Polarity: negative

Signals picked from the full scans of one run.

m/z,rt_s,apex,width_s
730.485,907,9.1e0,4
272.788,907,1.9e1,3
118.900,907,1.4e1,5
433.334,907,7.1e0,5
410.670,908,7.1e0,6
293.181,909,3.7e1,3
135.897,909,1.6e1,8
406.267,910,2.1e1,7
184.864,910,2.0e1,6
137.009,910,8.1e0,7
908.427,910,7.1e0,3
201.855,911,2.8e1,8
172.868,911,1.4e1,7
113.927,911,3.3e1,18
197.856,911,2.0e1,4
176.862,911,1.5e1,14
167.859,912,8.9e0,4
290.786,913,1.8e1,5
123.902,913,1.2e1,6
208.825,914,2.1e1,6
276.786,914,2.0e1,8
487.637,914,1.3e1,6
325.182,915,3.6e1,6
113.927,915,2.9e1,5
102.935,915,2.1e1,7
169.878,917,1.3e1,5
136.893,918,3.7e1,16
290.777,918,1.5e1,3
300.778,918,1.2e1,4
127.930,919,9.1e0,4
326.180,919,9.1e0,5
208.830,919,1.9e1,3
142.940,919,1.2e1,5
112.988,920,2.7e1,5
490.625,920,1.7e1,5
202.856,920,1.3e1,3
390.709,921,1.5e1,7
457.312,921,3.0e1,9
310.746,921,1.7e1,4
189.857,922,1.7e1,3
217.855,922,2.2e1,6
102.938,923,2.8e1,7
184.864,923,2.7e1,13
284.783,923,1.5e1,6
387.695,923,8.1e0,5
267.791,923,6.6e0,4
406.269,923,2.7e1,6
183.859,923,1.7e1,9
197.860,923,1.4e1,3
123.903,924,1.6e1,3
274.790,925,3.6e1,22
234.821,925,2.6e1,8
198.857,925,1.2e1,4
713.188,926,1.9e1,7
421.227,926,1.6e1,4
465.336,926,1.2e1,5
184.864,926,2.4e1,7
202.858,927,9.1e0,5
201.861,927,2.6e1,3
276.788,927,2.0e1,8
214.863,927,1.7e1,6
126.932,927,1.0e1,4
113.925,928,3.7e1,15
135.899,928,1.4e1,4
376.708,929,1.5e1,9
479.717,929,1.0e1,4
189.859,930,1.6e1,4
715.193,930,1.1e1,3
390.705,931,1.4e1,4
290.772,931,1.3e1,4
925.227,932,2.2e1,5
374.720,932,2.3e1,3
169.876,932,1.6e1,5
201.853,933,2.9e1,4
308.749,933,2.4e1,5
123.902,933,1.3e1,6
263.168,934,1.3e1,5
184.861,934,2.8e1,3
217.861,934,1.6e1,4
628.432,934,1.4e1,5
457.327,934,1.4e1,4
375.714,934,8.2e0,4
485.289,935,3.1e1,4
214.864,935,1.5e1,4
274.792,936,3.3e1,5
276.792,936,2.0e1,3
698.504,937,1.3e1,4
360.713,937,9.1e0,5
713.179,937,3.0e1,17
197.857,937,1.7e1,9
118.899,937,1.0e1,3
383.712,938,2.4e1,6
190.851,938,9.1e0,3
102.931,939,1.6e1,7
372.711,939,1.5e1,11
691.517,939,1.5e1,5
141.922,939,1.0e1,3
293.181,939,3.2e1,9
118.929,939,2.5e1,4
406.274,940,2.4e1,6
